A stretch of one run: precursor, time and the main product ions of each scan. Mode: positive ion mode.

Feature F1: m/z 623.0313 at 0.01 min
m/z	Int.
269.9188	0.05
289.9263	0.05
331.9395	0.10
351.9468	0.09
353.9427	0.04
373.9528	0.04
393.9608	0.17
413.9676	0.13
415.9631	0.12
455.9810	0.18
457.9764	0.05
475.9879	0.21
477.9839	0.36
540.0026	0.94
541.0049	0.11
558.0141	0.30
623.0317	1.00

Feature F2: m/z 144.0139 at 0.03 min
m/z	Int.
84.9696	0.05
90.9428	0.04
91.0094	0.05
111.9819	0.44
112.9909	1.00
113.9932	0.08
114.9883	0.10
126.0015	0.19
144.0137	0.22

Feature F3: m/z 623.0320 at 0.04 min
m/z	Int.
289.9270	0.06
331.9404	0.10
351.9476	0.06
353.9420	0.05
373.9530	0.03
393.9609	0.21
395.9543	0.04
413.9698	0.14
415.9635	0.12
455.9813	0.18
457.9785	0.05
475.9885	0.19
477.9836	0.34
478.9840	0.04
540.0030	0.85
541.0049	0.10
558.0143	0.28
623.0320	1.00

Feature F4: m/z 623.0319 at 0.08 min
m/z	Int.
287.9309	0.04
289.9270	0.06
290.9105	0.04
331.9404	0.09
351.9486	0.06
353.9435	0.04
393.9609	0.19
413.9675	0.12
415.9632	0.12
455.9810	0.17
457.9784	0.05
475.9874	0.19
477.9846	0.33
478.9855	0.04
540.0030	0.90
541.0060	0.10
558.0137	0.28
623.0319	1.00

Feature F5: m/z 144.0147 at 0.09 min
m/z	Int.
111.9816	0.22
112.9903	1.00
113.9907	0.05
126.0007	0.26
144.0153	0.19

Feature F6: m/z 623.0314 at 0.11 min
m/z	Int.
289.9265	0.04
291.9236	0.04
331.9405	0.10
351.9476	0.07
353.9427	0.04
373.9538	0.04
393.9605	0.18
413.9684	0.13
415.9633	0.13
455.9807	0.16
457.9755	0.04
475.9884	0.20
477.9836	0.36
478.9815	0.04
540.0027	0.94
541.0057	0.10
558.0137	0.30
623.0319	1.00

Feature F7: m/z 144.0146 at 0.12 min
m/z	Int.
85.9717	0.12
96.9661	0.11
111.9832	0.21
112.9903	1.00
113.9939	0.06
126.0002	0.23
144.0146	0.17

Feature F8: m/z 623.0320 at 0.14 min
m/z	Int.
289.9250	0.05
331.9397	0.09
351.9491	0.07
353.9418	0.04
393.9606	0.20
413.9679	0.12
415.9635	0.13
455.9810	0.19
457.9766	0.05
475.9872	0.20
477.9839	0.35
478.9814	0.04
540.0029	0.91
541.0064	0.10
558.0140	0.31
623.0317	1.00

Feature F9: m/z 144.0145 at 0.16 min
m/z	Int.
76.9903	0.04
96.9659	0.05
102.9567	0.04
111.9827	0.34
112.9903	1.00
113.9950	0.04
114.9892	0.06
115.0163	0.05
125.9991	0.20
144.0136	0.26

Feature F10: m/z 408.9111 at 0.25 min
m/z	Int.
80.9033	0.02
122.0355	0.05
123.0428	0.05
143.9713	0.03
176.9673	0.03
196.0081	0.04
203.9806	0.10
261.1154	0.03
269.1084	0.03
277.0393	0.02
281.0847	0.02
295.0498	0.05
349.1706	0.15
350.1710	0.02
369.0757	0.08
377.1662	0.02
406.1519	0.03
406.2061	0.04
406.2423	0.02
407.0927	0.03
407.1814	0.35
407.2169	1.00

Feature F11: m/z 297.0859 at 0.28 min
m/z	Int.
80.9995	0.08
110.0322	0.03
122.0344	1.00
123.0411	0.15
147.0584	0.03
163.0684	0.02
188.0903	0.07
192.0329	0.03
205.1204	0.04
269.0891	0.03
297.0865	0.11

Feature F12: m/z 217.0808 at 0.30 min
m/z	Int.
84.9149	0.15
98.9341	0.18
112.8839	0.04
116.9475	0.09
120.0457	0.04
122.0336	0.06
123.0410	0.10
130.9656	0.05
133.0022	0.03
134.0611	0.03
134.9623	0.09
148.9794	0.06
152.9756	0.07
158.0296	0.04
158.8992	0.07
160.0838	0.03
161.0449	0.04
162.9638	0.04
166.9910	0.04
168.0737	0.06
172.0628	0.05
174.0970	0.03
176.9108	0.05
178.0694	0.03
194.9223	0.15
198.0878	0.03
215.0969	0.03
217.0818	1.00

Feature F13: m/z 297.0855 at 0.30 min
m/z	Int.
80.9993	0.08
110.0320	0.04
122.0343	1.00
123.0405	0.17
124.0478	0.02
147.0583	0.02
163.0686	0.02
188.0897	0.06
189.0888	0.02
192.0332	0.03
205.1200	0.04
269.0895	0.03
297.0859	0.10

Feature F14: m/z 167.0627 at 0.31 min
m/z	Int.
80.9993	1.00
82.0024	0.07
84.9153	0.65
102.9299	0.14
107.0208	0.03
118.9811	0.08
119.9835	0.02
120.0437	0.04
120.9439	0.07
120.9793	0.03
122.0344	0.30
123.0416	0.07
136.9951	0.14
137.9972	0.04
138.9588	0.05
139.0637	0.23
139.9703	0.03
160.0132	0.02
167.0624	0.14

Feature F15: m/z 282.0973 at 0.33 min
m/z	Int.
80.9993	0.07
82.0071	0.02
110.0319	0.28
122.0342	0.35
123.0419	1.00
124.0494	0.43
125.0540	0.03
132.0665	0.02
137.0479	0.06
139.0635	0.03
144.0148	0.04
165.0468	0.03
204.0882	0.04
221.1161	0.11
249.1137	0.05
253.0922	0.10
253.1462	0.11
254.1481	0.02
282.0939	0.04

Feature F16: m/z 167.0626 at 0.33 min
m/z	Int.
80.9990	1.00
82.0040	0.03
84.9147	0.43
96.0139	0.03
100.9683	0.05
102.9300	0.08
103.0145	0.04
105.0058	0.02
107.0185	0.04
110.0304	0.04
118.9809	0.06
120.0444	0.05
120.9448	0.04
121.0497	0.04
121.9535	0.03
122.0335	0.29
123.0399	0.08
124.0420	0.02
136.9945	0.11
137.9958	0.04
138.9567	0.04
138.9934	0.04
139.0641	0.25
139.9699	0.06
143.0029	0.02
150.0596	0.02
160.0150	0.02
167.0623	0.08

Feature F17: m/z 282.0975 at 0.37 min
m/z	Int.
80.9990	0.08
82.0065	0.03
107.0210	0.02
110.0316	0.26
122.0342	0.30
123.0421	1.00
124.0496	0.42
125.0530	0.04
132.0659	0.02
137.0477	0.07
139.0637	0.02
144.0146	0.05
165.0475	0.03
204.0879	0.04
221.1172	0.10
249.1133	0.04
253.0927	0.10
253.1458	0.12
254.1483	0.03
282.0939	0.02

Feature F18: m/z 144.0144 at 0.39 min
m/z	Int.
70.9471	0.03
85.9742	0.02
98.9852	0.02
111.9825	0.30
112.9905	1.00
113.9938	0.07
114.9877	0.03
126.0007	0.26
127.0031	0.03
144.0140	0.29

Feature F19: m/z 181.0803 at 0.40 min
m/z	Int.
80.9999	1.00
81.9992	0.21
91.0119	0.49
95.0071	0.10
95.0435	0.08
96.0376	0.08
97.9257	0.08
105.0056	0.11
113.9271	0.08
119.0128	0.18
122.0336	0.62
123.0076	0.12
124.0140	0.11
131.9386	0.16
134.0244	0.09
134.0634	0.07
135.0685	0.15
135.9869	0.08
136.0051	0.08
136.0408	0.23
136.9955	0.11
137.0462	0.13
139.0627	0.39
144.0491	0.10
159.9377	0.08
162.0572	0.08
163.0554	0.12
181.0803	0.21

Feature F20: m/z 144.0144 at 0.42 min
m/z	Int.
70.9468	0.03
80.0040	0.03
98.9845	0.04
111.9824	0.33
112.9905	1.00
113.9948	0.06
114.9865	0.03
126.0007	0.23
127.0040	0.03
144.0143	0.24

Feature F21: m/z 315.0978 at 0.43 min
m/z	Int.
80.9991	0.09
122.0344	1.00
123.0410	0.25
130.9798	0.10
137.0485	0.14
138.0326	0.13
139.0635	0.26
140.0490	0.06
144.0145	0.04
160.0552	0.05
165.0187	0.04
167.0634	0.16
179.0223	0.15
183.0314	0.09
191.1016	0.05
192.0338	0.16
204.0900	0.04
205.0851	0.10
210.0455	0.67
211.0473	0.10
219.1022	0.05
220.0548	0.39
221.0563	0.05
233.0654	0.04
249.1137	0.11
251.0758	0.63
252.0781	0.08
315.0966	0.04

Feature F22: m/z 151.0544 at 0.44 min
m/z	Int.
76.9918	0.05
79.0088	0.48
80.0119	0.09
82.0215	0.04
91.0107	0.07
95.0057	0.17
103.0123	0.03
105.0034	0.09
106.0251	1.00
107.0101	0.12
109.0086	0.03
109.0354	0.09
109.9710	0.05
110.0463	0.05
122.0218	0.04
133.0367	0.05
134.0257	0.03
151.0552	0.04

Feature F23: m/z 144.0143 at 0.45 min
m/z	Int.
70.9470	0.02
80.0042	0.03
98.9846	0.03
111.9825	0.33
112.9904	1.00
113.9942	0.06
114.9878	0.02
126.0010	0.25
127.0036	0.02
144.0144	0.24

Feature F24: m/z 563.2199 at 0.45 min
m/z	Int.
110.0317	0.45
122.0342	0.16
123.0419	0.94
124.0501	1.00
125.0530	0.06
137.0478	0.05
144.0157	0.04
149.0503	0.03
167.0631	0.04
204.0881	0.04
221.1165	0.26
222.1161	0.03
233.0634	0.04
249.1130	0.09
253.0925	0.27
254.0989	0.10
263.0771	0.26
264.0828	0.31
265.0925	0.14
266.0916	0.03
281.0895	0.11
282.0963	0.10
283.1041	0.17
297.0839	0.07
442.1480	0.04
545.2132	0.09
546.2111	0.04
563.2200	0.39

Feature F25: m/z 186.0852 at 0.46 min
m/z	Int.
64.9884	0.02
82.0202	0.17
83.0042	0.09
83.0210	0.02
84.0345	0.02
90.9051	0.02
91.0160	0.02
93.0306	0.02
98.0190	0.04
100.0345	0.06
110.0216	0.02
110.0570	0.02
116.9347	0.09
118.0266	0.02
118.9294	0.03
130.0321	0.02
131.9456	0.02
138.0583	0.05
138.9863	0.04
140.0691	0.02
143.0372	0.03
148.0071	0.06
150.0576	0.02
159.0622	0.02
167.0369	0.02
174.9630	0.02
181.0057	0.02
186.0850	1.00

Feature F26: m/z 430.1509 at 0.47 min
m/z	Int.
110.0323	0.22
114.9829	0.07
122.0341	1.00
123.0410	0.36
124.0500	0.21
137.0463	0.04
139.0635	0.22
144.0137	0.10
149.0491	0.08
154.0116	0.06
156.0287	0.05
167.0632	0.22
219.1031	0.07
221.1171	0.12
249.1131	0.05
251.0759	0.06
253.0914	0.52
254.0966	0.06
255.0916	0.04
281.0898	0.90
282.0934	0.12
283.1024	0.07
297.0847	0.06
314.0708	0.34
315.0802	0.78
316.0832	0.11
317.0771	0.04
430.1488	0.40

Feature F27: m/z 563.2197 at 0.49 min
m/z	Int.
110.0316	0.43
111.0348	0.02
122.0338	0.15
123.0421	0.81
124.0497	1.00
125.0514	0.07
137.0479	0.03
139.0643	0.05
144.0140	0.06
149.0491	0.03
167.0634	0.04
221.1162	0.20
223.0792	0.03
233.0637	0.04
249.1138	0.07
251.0803	0.03
253.0916	0.21
254.0971	0.05
263.0772	0.20
264.0850	0.23
265.0925	0.13
281.0885	0.14
282.0970	0.06
283.1040	0.20
297.0872	0.05
442.1498	0.05
545.2078	0.08
563.2188	0.29

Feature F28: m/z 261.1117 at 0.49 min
m/z	Int.
114.9834	0.06
122.0341	0.11
123.0422	0.04
133.0406	0.03
134.0623	0.04
138.0565	0.03
147.0448	0.14
148.0423	0.05
149.0483	0.09
151.9926	0.03
173.0523	0.06
179.0753	0.03
184.0566	0.03
185.0563	0.03
186.0641	0.03
191.0245	0.09
195.0332	0.04
199.0710	0.23
200.0776	0.05
204.0333	0.03
211.0720	0.02
222.0472	0.15
231.0460	0.10
232.0543	0.33
233.0606	0.04
245.0674	0.10
259.0950	0.04
261.1113	1.00

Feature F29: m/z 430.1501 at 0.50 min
m/z	Int.
110.0314	0.29
114.9831	0.15
122.0343	1.00
123.0405	0.43
124.0490	0.21
137.0471	0.07
139.0626	0.17
144.0156	0.10
149.0505	0.07
154.0107	0.08
156.0258	0.07
167.0634	0.18
177.0863	0.04
219.1003	0.08
221.1159	0.13
251.0738	0.07
253.0921	0.45
254.0942	0.07
263.0787	0.05
271.1039	0.07
281.0892	0.90
282.0936	0.20
283.0893	0.07
314.0724	0.33
315.0801	0.88
316.0800	0.14
317.0767	0.09
430.1509	0.38

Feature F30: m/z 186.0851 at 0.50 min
m/z	Int.
66.9938	0.01
81.0023	0.01
82.0195	0.21
83.0055	0.04
83.0246	0.02
86.0175	0.01
86.9994	0.01
94.0226	0.02
98.0168	0.01
98.9324	0.01
100.0334	0.04
110.0534	0.01
112.0377	0.01
116.9348	0.05
117.9425	0.03
118.0271	0.01
118.9296	0.02
118.9793	0.01
120.9705	0.01
126.0535	0.02
140.0726	0.01
140.9785	0.01
142.0303	0.01
148.0083	0.02
155.9376	0.01
168.0706	0.02
172.0618	0.01
186.0853	1.00

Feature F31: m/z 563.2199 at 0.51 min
m/z	Int.
110.0317	0.34
122.0341	0.12
123.0418	0.81
124.0499	1.00
125.0525	0.05
137.0477	0.02
139.0642	0.02
144.0141	0.03
149.0499	0.04
167.0621	0.03
221.1174	0.19
223.0788	0.02
233.0639	0.03
249.1138	0.04
253.0922	0.22
254.0988	0.07
255.0985	0.02
263.0769	0.24
264.0847	0.19
265.0933	0.11
281.0900	0.12
282.0967	0.08
283.1044	0.15
284.1075	0.02
297.0863	0.05
442.1496	0.05
545.2075	0.10
563.2193	0.31

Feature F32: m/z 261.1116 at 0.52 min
m/z	Int.
114.9825	0.10
121.9282	0.04
122.0343	0.08
133.0295	0.04
146.0401	0.04
147.0452	0.24
149.0482	0.14
164.0098	0.03
173.0549	0.06
174.0709	0.07
177.0196	0.03
178.0008	0.04
190.0140	0.06
191.0244	0.08
193.0141	0.04
195.0316	0.05
199.0714	0.30
200.0748	0.04
212.0784	0.03
215.0260	0.06
216.0340	0.03
217.0318	0.04
222.0466	0.20
231.0459	0.07
232.0551	0.51
233.0616	0.12
245.0650	0.09
261.1111	1.00

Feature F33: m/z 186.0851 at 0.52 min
m/z	Int.
71.0017	0.01
82.0206	0.18
83.0044	0.04
83.0235	0.02
91.0105	0.01
93.0271	0.02
94.0218	0.02
100.0340	0.06
103.0114	0.01
110.0196	0.01
110.0554	0.02
115.0153	0.01
116.9345	0.03
118.9290	0.01
120.0419	0.01
121.9276	0.01
126.0571	0.01
136.0438	0.01
136.9220	0.02
136.9964	0.01
138.0561	0.03
144.0463	0.02
156.0688	0.02
158.0488	0.01
168.0726	0.03
174.9566	0.01
181.0046	0.01
186.0848	1.00

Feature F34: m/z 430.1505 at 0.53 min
m/z	Int.
110.0317	0.30
114.9833	0.09
122.0345	1.00
123.0417	0.65
124.0488	0.38
137.0489	0.08
139.0648	0.21
144.0148	0.17
149.0487	0.14
154.0115	0.12
167.0637	0.13
219.1066	0.06
221.1189	0.10
225.0582	0.06
249.1154	0.05
251.0763	0.07
251.1376	0.05
253.0919	0.70
254.0939	0.13
263.0733	0.06
265.0916	0.09
281.0892	0.97
282.0952	0.19
283.0899	0.08
314.0717	0.21
315.0793	0.81
316.0802	0.19
430.1514	0.38

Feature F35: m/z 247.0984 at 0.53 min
m/z	Int.
80.9985	0.15
106.0244	0.07
122.0338	0.19
123.0419	0.62
133.0399	0.22
134.0339	0.10
135.0416	0.07
136.0763	0.10
137.0457	0.07
147.0596	0.06
148.0563	0.09
159.0481	0.08
160.0558	0.57
161.0407	0.17
162.0706	0.09
173.0640	0.08
174.0735	0.69
175.0712	0.17
176.0767	0.09
178.0671	0.07
184.0636	0.08
189.0400	0.08
189.0869	0.10
202.0719	0.79
203.0727	0.10
204.0862	0.08
219.1002	0.34
247.0983	1.00

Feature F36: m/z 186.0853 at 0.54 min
m/z	Int.
80.0031	0.01
82.0198	0.20
83.0035	0.06
83.0232	0.01
85.0217	0.01
87.0008	0.01
94.0229	0.03
95.0395	0.01
98.0195	0.01
98.9343	0.01
100.0362	0.01
101.9933	0.01
110.0585	0.01
115.0173	0.02
116.9333	0.02
120.0416	0.02
122.0333	0.01
126.0540	0.02
136.9212	0.01
138.0586	0.04
138.9872	0.01
144.0129	0.01
144.0486	0.01
150.0576	0.02
168.0494	0.01
169.0461	0.01
170.0698	0.01
186.0853	1.00

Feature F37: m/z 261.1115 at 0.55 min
m/z	Int.
114.9824	0.17
121.9295	0.05
122.0328	0.07
123.0435	0.04
133.0355	0.04
146.0387	0.04
147.0461	0.27
149.0497	0.15
173.0536	0.12
178.0018	0.06
191.0246	0.25
195.0314	0.05
199.0725	0.45
200.0764	0.12
203.0589	0.05
211.0720	0.04
212.0828	0.09
215.0293	0.06
216.0334	0.08
222.0476	0.26
231.0455	0.14
232.0562	0.94
233.0624	0.25
242.1171	0.04
245.0658	0.23
246.0972	0.04
259.1219	0.04
261.1122	1.00

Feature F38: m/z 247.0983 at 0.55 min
m/z	Int.
80.9994	0.24
92.0059	0.07
98.0538	0.06
106.0250	0.09
110.0295	0.16
116.0095	0.06
122.0330	0.16
123.0416	0.99
132.0466	0.08
133.0405	0.25
134.0400	0.11
136.0785	0.11
148.0499	0.09
150.0942	0.06
160.0560	0.61
161.0406	0.34
174.0739	1.00
175.0748	0.19
176.0778	0.08
178.0697	0.12
184.0584	0.09
189.0854	0.07
202.0723	0.83
203.0726	0.11
219.1005	0.39
220.1038	0.07
232.1071	0.06
247.0979	0.98

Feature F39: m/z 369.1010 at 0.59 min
m/z	Int.
86.9823	0.17
99.9977	0.14
107.0097	0.14
110.0287	0.08
113.9989	0.38
114.9839	0.09
115.9957	0.07
120.0441	0.07
123.0410	0.39
124.0508	0.14
128.0163	0.90
129.0187	0.12
144.0158	0.12
160.0126	1.00
173.0695	0.10
174.0302	0.38
175.0349	0.09
175.0622	0.10
177.0850	0.07
193.0718	0.37
199.9418	0.08
221.1158	0.11
227.1581	0.07
229.0447	0.07
243.1169	0.07
279.0999	0.22
325.1070	0.12
367.2032	0.07

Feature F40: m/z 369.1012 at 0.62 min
m/z	Int.
86.9838	0.06
99.9974	0.13
107.0100	0.21
110.0305	0.15
113.9984	0.44
120.0491	0.07
122.0344	0.08
123.0412	0.14
124.0499	0.15
128.0175	0.64
129.0161	0.06
137.0006	0.09
137.0556	0.06
144.0175	0.08
151.0527	0.17
151.0779	0.06
152.0383	0.13
159.0870	0.06
160.0113	1.00
161.0131	0.12
168.0345	0.07
174.0282	0.57
193.0699	0.45
194.0751	0.09
223.0702	0.07
229.0427	0.14
279.0987	0.25
325.1045	0.12

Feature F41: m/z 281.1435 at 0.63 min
m/z	Int.
80.9993	0.13
82.0070	0.05
110.0318	0.15
122.0342	0.31
123.0420	1.00
124.0491	0.23
132.0661	0.02
137.0474	0.04
144.0145	0.03
165.0472	0.04
204.0881	0.02
221.1163	0.05
249.1136	0.03
253.0912	0.03
253.1466	0.08
281.1435	0.07

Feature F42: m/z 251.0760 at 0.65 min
m/z	Int.
80.9992	0.04
110.0305	0.03
122.0350	0.09
123.0425	0.40
124.0465	0.05
135.0340	0.02
136.0782	0.06
139.0640	0.02
145.0663	0.02
150.0952	0.04
152.0091	0.03
162.0669	0.04
165.0173	0.04
177.0834	0.02
178.0195	0.02
179.0230	0.24
183.0320	0.10
192.0318	0.08
204.9210	0.03
210.0450	0.49
211.0470	0.06
219.1026	0.03
220.0551	0.35
221.1155	0.02
232.1091	0.03
249.1116	0.04
249.1762	1.00
251.0765	0.44

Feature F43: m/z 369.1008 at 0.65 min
m/z	Int.
80.9994	0.11
85.9620	0.07
86.9805	0.22
99.9982	0.11
106.0246	0.07
107.0106	0.18
113.9990	0.51
122.0375	0.08
123.0426	0.20
128.0163	1.00
136.9974	0.10
144.0152	0.19
151.0509	0.07
154.0000	0.06
160.0114	0.82
160.0492	0.08
167.0637	0.08
174.0290	0.64
175.0365	0.14
178.0592	0.08
181.0647	0.08
193.0724	0.36
229.0419	0.14
239.9892	0.07
263.1288	0.07
279.1002	0.17
325.1082	0.12
351.1636	0.14

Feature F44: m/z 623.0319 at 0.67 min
m/z	Int.
269.9197	0.04
289.9259	0.04
291.9225	0.03
331.9403	0.08
351.9479	0.08
373.9545	0.04
393.9601	0.18
413.9676	0.10
415.9640	0.13
455.9808	0.17
457.9773	0.05
475.9878	0.16
477.9836	0.32
540.0030	0.87
541.0051	0.10
558.0136	0.27
623.0319	1.00

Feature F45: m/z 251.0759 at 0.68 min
m/z	Int.
81.0006	0.04
98.9849	0.03
122.0358	0.11
123.0424	0.66
124.0470	0.10
125.9998	0.04
136.0782	0.07
147.0414	0.03
149.0635	0.03
152.0100	0.06
162.0693	0.06
173.0541	0.03
175.0715	0.03
178.0172	0.06
178.0685	0.04
179.0217	0.40
180.0258	0.05
183.0317	0.15
192.0314	0.15
203.9112	0.06
210.0455	1.00
211.0500	0.15
220.0552	0.54
221.0542	0.05
233.0640	0.03
249.1133	0.06
249.1750	0.54
251.0759	0.53

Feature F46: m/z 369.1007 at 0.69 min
m/z	Int.
80.9994	0.12
99.9976	0.15
107.0104	0.22
110.0282	0.09
113.9989	0.43
114.9812	0.10
122.0325	0.14
123.0435	0.21
124.0506	0.09
128.0163	0.76
129.0220	0.15
130.0149	0.08
136.0426	0.11
146.0309	0.13
147.0582	0.12
149.0615	0.07
160.0116	1.00
161.0148	0.17
162.0087	0.11
174.0300	0.47
175.0333	0.08
193.0700	0.33
194.0544	0.12
194.0735	0.18
245.0984	0.07
257.0357	0.08
279.0994	0.21
325.1088	0.07

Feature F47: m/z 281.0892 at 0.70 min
m/z	Int.
80.9993	0.06
82.0069	0.03
110.0321	0.10
122.0343	0.15
123.0420	1.00
124.0482	0.15
137.0480	0.02
144.0138	0.03
165.0468	0.05
221.1162	0.02
253.0919	0.02
281.0895	0.13

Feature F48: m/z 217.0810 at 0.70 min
m/z	Int.
69.0221	0.05
80.9980	0.05
82.0069	0.11
108.0184	0.06
110.0274	0.07
112.9909	0.05
122.0317	0.11
122.9832	0.07
123.0428	0.14
129.0231	0.05
131.0497	0.05
143.0349	0.06
144.0166	0.07
144.0502	0.05
145.0731	0.04
149.0492	0.05
150.9353	0.22
154.0174	0.05
159.0414	0.04
162.0599	0.06
168.0710	0.06
173.0790	0.04
179.0234	0.04
188.0399	0.04
191.0440	0.04
198.0903	0.08
200.0835	0.05
217.0810	1.00

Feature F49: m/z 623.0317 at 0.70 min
m/z	Int.
289.9254	0.07
331.9407	0.08
351.9476	0.06
353.9443	0.04
393.9602	0.17
413.9672	0.13
415.9638	0.12
455.9809	0.17
457.9764	0.05
475.9883	0.18
477.9844	0.30
478.9826	0.04
540.0027	0.90
541.0057	0.10
558.0136	0.29
559.0190	0.04
623.0324	1.00

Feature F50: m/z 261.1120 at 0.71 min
m/z	Int.
69.0218	0.03
82.0067	0.02
88.0315	0.02
105.0318	0.03
122.0332	0.02
123.0433	0.03
137.0613	0.03
139.0445	0.02
147.0457	0.05
162.0585	0.03
165.0476	0.04
171.0504	0.02
176.0518	0.03
180.0154	0.02
185.0723	0.03
186.0723	0.03
186.1003	0.02
199.0749	0.04
199.0998	0.03
200.0807	0.03
202.0571	0.03
204.0939	0.02
205.0776	0.02
232.0592	0.08
241.0501	0.02
243.0896	0.02
259.1182	0.02
261.1121	1.00

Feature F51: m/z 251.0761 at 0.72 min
m/z	Int.
82.0086	0.06
98.9844	0.05
99.0265	0.04
109.0243	0.05
121.0271	0.04
122.0340	0.08
123.0425	0.95
124.0465	0.08
135.0300	0.05
152.0095	0.06
162.0679	0.05
176.0751	0.04
179.0231	0.60
180.0250	0.06
181.0196	0.04
183.0305	0.12
184.0333	0.04
191.0688	0.05
192.0321	0.16
210.0449	1.00
211.0477	0.13
220.0551	0.53
221.0545	0.05
222.0521	0.04
233.0647	0.04
249.1166	0.05
249.1759	0.32
251.0768	0.71

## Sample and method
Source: Pseudo-nitzschia multistriata
MS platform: impact HD
Study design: and exo-metabolomes of different Pseudo-nitzschia multistriata diatom strains were profiled by LC-MS/MS. Cell pellets (endometabolome) and culture medium extracts (exometabolome) from many strains were analysed, together with medium blanks and QC runs.
Material: culture supernatant (exometabolome)
Extract: methanol; C18 solid phase extraction
Data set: Pseudo-nitzschia multistriata
Keywords: Pseudo-nitzschia, Natural Products, Endometabolome, Exometabolome
